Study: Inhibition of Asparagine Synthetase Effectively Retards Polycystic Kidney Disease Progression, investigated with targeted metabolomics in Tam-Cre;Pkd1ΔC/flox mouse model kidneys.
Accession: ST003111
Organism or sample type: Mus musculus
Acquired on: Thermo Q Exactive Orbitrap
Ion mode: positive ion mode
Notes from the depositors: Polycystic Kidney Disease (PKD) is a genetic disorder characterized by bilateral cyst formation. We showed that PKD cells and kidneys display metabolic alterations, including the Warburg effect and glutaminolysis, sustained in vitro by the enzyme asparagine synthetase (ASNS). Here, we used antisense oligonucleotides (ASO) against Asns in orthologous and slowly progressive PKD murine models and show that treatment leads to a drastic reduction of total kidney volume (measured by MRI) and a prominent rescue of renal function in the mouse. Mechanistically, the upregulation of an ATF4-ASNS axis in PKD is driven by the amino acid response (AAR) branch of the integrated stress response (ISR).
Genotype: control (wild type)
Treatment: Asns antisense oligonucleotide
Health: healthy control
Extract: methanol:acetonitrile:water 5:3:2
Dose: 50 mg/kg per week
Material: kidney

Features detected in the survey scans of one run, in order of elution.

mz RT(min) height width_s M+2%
68.993 0.02 3.1e5 1 -
159.969 0.02 1.5e6 11 -
131.974 0.02 7.6e5 11 -
77.999 0.02 6.9e5 8 -
118.528 0.02 6.5e5 3 -
110.522 0.02 3.8e5 10 -
287.889 0.02 2.4e5 6 -
138.480 0.02 8.9e4 5 -
97.515 0.03 1.1e6 11 -
142.959 0.03 7.9e4 9 -
90.526 0.03 9.5e5 2 -
119.086 0.03 6.1e5 3 -
90.507 0.03 4.5e5 1 -
89.008 0.03 2.0e5 10 -
113.029 0.04 6.2e4 2 -
112.528 0.05 5.9e5 11 -
180.990 0.05 2.4e5 8 -
88.509 0.05 5.2e5 9 -
99.014 0.06 1.2e6 9 -
87.004 0.06 9.2e5 9 -
183.988 0.06 2.0e5 9 -
109.023 0.06 2.8e5 8 -
139.963 0.06 2.3e5 9 -
109.522 0.06 1.0e5 9 -
305.899 0.06 7.1e4 6 -
328.915 0.06 7.0e4 5 -
90.009 0.07 5.4e5 9 -
100.014 0.07 1.8e5 2 -
200.000 0.07 9.9e4 9 -
119.029 0.07 6.3e4 2 -
331.916 0.07 6.2e4 8 -
184.986 0.08 6.1e5 6 -
90.507 0.08 4.6e5 3 -
143.959 0.08 1.1e5 2 -
90.007 0.09 1.7e5 8 -
68.993 0.10 2.3e5 2 -
101.012 0.12 7.9e4 3 -
119.029 0.12 6.2e4 2 -
100.014 0.13 1.7e5 32 -
68.993 0.14 2.0e5 9 -
101.012 0.14 6.6e4 7 -
90.507 0.17 4.6e5 31 -
184.986 0.17 5.4e5 27 -
74.096 0.17 1.0e6 29 -
143.959 0.19 1.0e5 31 -
112.520 0.24 7.0e4 8 -
99.014 0.25 5.5e5 4 -
110.020 0.34 1.7e6 1 -
119.086 0.35 6.2e5 33 -
182.985 0.36 1.6e6 16 -
99.014 0.36 5.2e5 8 -
112.520 0.40 5.7e4 15 -
131.974 0.44 3.1e5 11 -
101.012 0.44 6.1e4 4 -
110.020 0.46 1.7e6 6 -
118.086 0.46 3.9e5 30 -
186.993 0.52 8.2e4 24 -
99.014 0.53 5.0e5 4 -
110.020 0.55 1.6e6 4 -
97.515 0.55 4.7e5 11 -
254.949 0.55 6.8e4 21 -
176.972 0.55 5.6e5 24 -
171.993 0.55 3.7e5 25 -
130.967 0.55 2.8e5 21 -
148.977 0.55 2.7e5 21 -
114.972 0.55 2.0e5 22 -
236.939 0.55 1.6e5 19 -
303.884 0.55 1.6e5 17 -
149.956 0.55 1.3e5 14 -
204.967 0.55 9.5e4 24 -
275.889 0.55 9.2e4 11 -
186.956 0.56 9.4e5 25 -
199.988 0.56 3.1e5 25 -
156.966 0.56 1.6e5 23 -
184.961 0.57 6.4e4 22 -
292.376 0.57 6.1e4 10 -
91.006 0.58 3.4e5 3 -
74.032 0.58 1.4e5 1 -
168.444 0.58 9.4e4 2 -
83.536 0.59 1.7e6 1 -
126.595 0.59 2.6e5 2 -
169.046 0.59 1.3e5 2 -
250.960 0.59 9.3e4 2 -
243.613 0.59 7.3e4 2 -
227.944 0.59 5.4e4 2 -
112.087 0.59 1.6e6 3 -
149.597 0.59 1.1e6 2 -
408.690 0.59 5.8e5 2 -
139.098 0.59 1.7e5 3 -
422.693 0.59 9.6e4 2 -
280.119 0.59 9.5e4 2 -
613.293 0.59 7.9e4 2 -
101.618 0.59 6.9e4 1 -
129.139 0.59 6.7e4 2 -
103.053 0.59 6.0e4 2 -
109.579 0.60 2.7e5 2 -
202.228 0.60 2.2e5 3 -
150.099 0.60 1.8e5 2 -
207.105 0.60 1.6e5 1 -
91.542 0.60 1.6e5 3 -
429.198 0.60 1.1e5 2 -
82.014 0.60 9.6e4 2 -
228.614 0.60 9.1e4 2 -
117.576 0.60 8.1e4 1 -
144.581 0.60 7.6e4 1 -
100.513 0.60 6.9e4 9 -
129.576 0.60 6.3e4 1 -
97.552 0.60 5.6e4 2 -
85.045 0.60 5.4e4 2 -
71.029 0.60 1.2e6 2 -
128.019 0.60 1.0e6 2 15
83.039 0.60 8.8e5 1 -
102.034 0.60 8.7e5 2 -
70.013 0.60 7.7e5 2 -
314.104 0.60 7.5e5 1 -
95.044 0.60 6.6e5 2 -
102.553 0.60 6.5e5 2 -
123.040 0.60 6.4e5 2 11
96.553 0.60 5.6e5 2 -
110.009 0.60 5.3e5 2 15
94.546 0.60 5.1e5 2 -
74.531 0.60 3.8e5 2 -
243.604 0.60 3.8e5 1 -
74.032 0.60 3.1e5 2 -
152.036 0.60 2.9e5 2 -
94.547 0.60 2.8e5 2 -
114.562 0.60 2.5e5 1 -
325.089 0.60 2.1e5 1 -
100.025 0.60 1.9e5 2 -
110.542 0.60 1.5e5 2 -
218.150 0.60 1.5e5 2 -
104.542 0.60 1.4e5 2 -
163.108 0.60 1.4e5 1 -
74.033 0.60 1.4e5 2 -
258.619 0.60 1.4e5 2 -
124.096 0.60 1.2e5 2 -
342.139 0.60 1.2e5 1 -
141.051 0.60 1.2e5 2 -
84.038 0.60 1.1e5 2 -
91.045 0.60 1.1e5 2 -
92.522 0.60 1.1e5 1 -
71.529 0.60 9.7e4 2 -
244.947 0.60 9.5e4 2 -
286.069 0.60 9.2e4 1 -
234.145 0.60 7.8e4 1 -
395.130 0.60 7.3e4 1 -
176.013 0.60 7.1e4 1 -
82.022 0.60 6.9e4 1 -
93.034 0.60 6.7e4 2 -
168.051 0.60 6.7e4 2 -
152.082 0.60 6.6e4 1 -
204.134 0.60 6.4e4 2 -
97.534 0.60 6.3e4 1 -
103.055 0.60 5.7e4 2 -
138.108 0.60 5.6e4 1 -
212.103 0.61 1.4e6 2 -
79.018 0.61 9.4e5 2 -
123.594 0.61 8.9e5 2 -
170.092 0.61 7.7e5 3 -
241.130 0.61 6.6e5 2 -
125.986 0.61 6.6e5 2 -
227.114 0.61 6.4e5 2 -
198.087 0.61 5.5e5 1 -
298.097 0.61 4.9e5 1 -
99.531 0.61 4.4e5 2 -
167.013 0.61 3.4e5 2 -
130.086 0.61 2.9e5 2 -
121.570 0.61 2.6e5 2 -
202.629 0.61 2.5e5 1 -
133.097 0.61 2.4e5 1 -
158.003 0.61 2.4e5 2 -
206.097 0.61 2.4e5 1 -
143.997 0.61 2.3e5 2 -
229.155 0.61 2.1e5 2 -
89.545 0.61 2.1e5 2 -
91.028 0.61 2.0e5 2 -
163.084 0.61 2.0e5 1 -
325.161 0.61 1.7e5 2 -
309.166 0.61 1.6e5 1 -
204.585 0.61 1.5e5 1 -
72.028 0.61 1.3e5 2 -
110.071 0.61 1.2e5 2 -
92.040 0.61 1.2e5 2 -
168.113 0.61 1.2e5 1 -
242.000 0.61 1.1e5 1 -
72.081 0.61 1.1e5 3 -
109.076 0.61 1.0e5 3 -
88.023 0.61 1.0e5 2 -
190.979 0.61 9.8e4 1 -
353.123 0.61 9.7e4 1 -
265.016 0.61 8.8e4 1 -
149.953 0.61 8.7e4 1 -
255.939 0.61 8.5e4 2 -
174.118 0.61 8.3e4 1 -
111.039 0.61 6.9e4 2 -
156.077 0.61 1.3e6 2 -
146.165 0.61 8.8e5 3 -
627.201 0.61 1.7e5 1 -
203.223 0.61 1.7e5 2 -
161.128 0.61 1.0e5 2 -
89.107 0.61 8.5e4 2 -
272.944 0.62 8.1e5 1 -
204.957 0.62 4.9e5 1 -
340.932 0.62 3.9e5 1 -
220.934 0.62 3.2e5 1 -
408.919 0.62 3.2e5 1 -
288.922 0.62 2.9e5 1 -
249.096 0.62 1.8e5 2 -
169.095 0.62 1.6e5 2 -
148.085 0.62 1.4e5 1 -
236.907 0.62 1.4e5 2 -
271.078 0.62 9.3e4 1 -
245.186 0.62 8.0e4 2 -
158.165 0.62 6.1e4 2 -
355.155 0.62 1.1e6 2 -
304.895 0.62 3.1e5 2 -
476.907 0.62 2.5e5 1 -
288.918 0.62 2.2e5 2 -
440.869 0.62 2.1e5 1 -
372.882 0.62 2.0e5 2 -
544.894 0.62 2.0e5 1 -
263.111 0.62 2.0e5 2 -
612.882 0.62 1.8e5 1 -
492.882 0.62 1.7e5 1 -
424.894 0.62 1.6e5 1 -
200.041 0.62 1.6e5 2 -
508.857 0.62 1.6e5 2 -
576.844 0.62 1.5e5 2 -
560.869 0.62 1.5e5 1 -
356.906 0.62 1.4e5 2 -
628.857 0.62 1.4e5 1 -
270.978 0.62 1.3e5 2 -
712.819 0.62 1.2e5 1 -
644.831 0.62 1.1e5 2 -
696.844 0.62 1.1e5 1 -
285.093 0.62 1.1e5 1 -
320.868 0.62 1.0e5 2 -
764.831 0.62 9.9e4 1 -
715.830 0.62 9.7e4 2 -
780.806 0.62 7.9e4 1 -
177.061 0.62 6.3e4 1 -
106.951 0.62 1.5e6 1 -
188.176 0.62 1.4e6 2 -
298.187 0.62 4.7e5 3 -
246.181 0.62 3.7e5 2 -
744.844 0.62 2.8e5 2 -
616.856 0.62 2.5e5 2 -
888.806 0.62 2.4e5 1 -
442.192 0.62 2.3e5 2 -
812.831 0.62 1.9e5 1 -
956.794 0.62 1.2e5 1 -
880.820 0.62 1.2e5 1 -
209.078 0.62 8.7e4 2 -
193.131 0.62 8.6e4 2 -
783.818 0.62 8.6e4 2 -
600.882 0.62 7.6e4 1 -
181.083 0.62 7.0e4 2 -
770.851 0.63 9.7e5 2 -
922.800 0.63 7.8e5 2 10
838.839 0.63 7.5e5 2 -
684.844 0.63 7.1e5 1 -
794.812 0.63 6.5e5 1 -
752.831 0.63 4.8e5 2 -
820.819 0.63 4.0e5 2 -
676.857 0.63 3.8e5 2 -
710.851 0.63 3.8e5 2 -
906.826 0.63 3.6e5 2 -
642.863 0.63 3.0e5 2 -
205.155 0.63 3.0e5 2 -
778.838 0.63 2.6e5 2 -
156.042 0.63 2.5e5 2 -
693.333 0.63 2.1e5 1 -
964.781 0.63 2.0e5 1 -
608.869 0.63 1.9e5 2 -
719.339 0.63 1.8e5 1 -
974.813 0.63 1.4e5 1 -
651.352 0.63 1.3e5 1 -
787.327 0.63 1.2e5 2 -
668.869 0.63 1.1e5 1 -
268.163 0.63 9.8e4 2 -
257.197 0.63 9.3e4 1 -
216.015 0.63 8.9e4 1 -
139.048 0.63 7.7e4 2 -
195.100 0.63 6.3e4 2 -
388.856 0.63 6.0e4 1 -
786.825 0.63 1.7e6 2 8
702.864 0.63 1.7e6 2 -
265.112 0.63 1.6e6 2 -
870.786 0.63 1.4e6 2 15
854.812 0.63 1.3e6 2 9
692.831 0.63 9.0e5 1 -
700.818 0.63 8.5e5 1 -
768.805 0.63 8.4e5 1 -
726.825 0.63 8.2e5 2 -
760.818 0.63 8.1e5 1 -
938.774 0.63 7.9e5 2 16
776.792 0.63 7.0e5 1 -
658.837 0.63 6.9e5 1 -
810.786 0.63 6.6e5 1 -
708.805 0.63 6.2e5 1 -
836.793 0.63 5.6e5 1 -
954.748 0.63 5.5e5 2 24
828.806 0.63 5.3e5 2 -
878.773 0.63 5.2e5 1 -
844.780 0.63 5.0e5 1 -
862.799 0.63 4.2e5 2 -
624.843 0.63 4.1e5 1 -
946.761 0.63 4.1e5 1 -
904.780 0.63 3.8e5 1 -
632.830 0.63 3.8e5 1 -
852.767 0.63 3.7e5 1 -
896.793 0.63 3.3e5 1 -
920.754 0.63 3.1e5 1 -
309.125 0.63 2.9e5 2 -
930.787 0.63 2.9e5 1 -
648.804 0.63 2.5e5 1 -
86.909 0.63 2.4e5 2 -
701.320 0.63 2.0e5 1 -
178.059 0.63 2.0e5 2 -
685.345 0.63 1.8e5 1 -
761.320 0.63 1.7e5 1 -
811.288 0.63 1.7e5 1 -
72.317 0.63 1.6e5 1 -
837.294 0.63 1.6e5 1 -
133.060 0.63 1.6e5 2 -
83.022 0.63 1.5e5 2 -
197.101 0.63 1.5e5 2 -
871.288 0.63 1.5e5 1 -
863.301 0.63 1.4e5 1 -
590.850 0.63 1.4e5 1 -
135.003 0.63 1.4e5 2 -
79.871 0.63 1.3e5 1 -
74.092 0.63 1.3e5 1 -
819.275 0.63 1.2e5 1 -
281.107 0.63 1.2e5 2 -
81.646 0.63 1.2e5 1 -
667.326 0.63 1.2e5 1 -
286.952 0.63 1.2e5 1 -
122.058 0.63 1.0e5 2 -
140.068 0.63 1.0e5 2 -
284.137 0.63 8.2e4 1 -
456.843 0.63 8.0e4 2 -
78.096 0.63 7.7e4 1 -
169.097 0.63 7.2e4 2 -
660.806 0.63 7.1e4 1 -
195.063 0.63 6.6e4 2 -
274.873 0.64 1.7e6 1 -
478.836 0.64 1.7e6 1 -
682.798 0.64 1.6e6 1 18
410.848 0.64 1.5e6 1 -
750.785 0.64 1.4e6 1 -
175.119 0.64 1.4e6 3 -
818.773 0.64 1.3e6 1 17
614.811 0.64 1.3e6 1 -
546.823 0.64 1.2e6 1 -
124.923 0.64 9.4e5 1 -
886.760 0.64 9.1e5 1 19
342.861 0.64 6.9e5 1 -
674.811 0.64 6.7e5 1 -
742.798 0.64 6.7e5 1 -
84.911 0.64 5.6e5 2 -
698.772 0.64 5.2e5 1 -
766.759 0.64 5.0e5 1 -
480.833 0.64 4.8e5 1 -
834.747 0.64 4.7e5 1 -
784.779 0.64 4.5e5 1 -
902.734 0.64 4.4e5 1 -
912.767 0.64 4.2e5 1 -
716.792 0.64 4.2e5 1 -
276.871 0.64 4.1e5 1 -
630.784 0.64 3.8e5 1 -
328.885 0.64 3.7e5 2 -
724.779 0.64 3.5e5 1 -
494.810 0.64 3.5e5 1 -
758.772 0.64 3.4e5 1 -
826.760 0.64 3.4e5 1 -
640.817 0.64 3.1e5 1 -
860.754 0.64 3.1e5 1 -
970.722 0.64 3.0e5 1 -
548.821 0.64 2.9e5 1 -
928.741 0.64 2.9e5 1 -
426.822 0.64 2.9e5 1 -
562.797 0.64 2.8e5 1 -
616.808 0.64 2.7e5 1 -
365.193 0.64 2.6e5 2 -
206.886 0.64 2.5e5 1 -
192.910 0.64 2.5e5 2 -
735.313 0.64 2.4e5 1 -
176.936 0.64 2.3e5 2 -
412.846 0.64 2.3e5 2 -
777.294 0.64 2.2e5 1 -
700.770 0.64 2.0e5 1 -
219.083 0.64 2.0e5 2 -
344.859 0.64 1.8e5 1 -
793.766 0.64 1.8e5 1 -
743.301 0.64 1.8e5 1 -
108.949 0.64 1.8e5 2 -
768.758 0.64 1.6e5 1 -
972.768 0.64 1.5e5 1 -
66.538 0.64 1.4e5 1 -
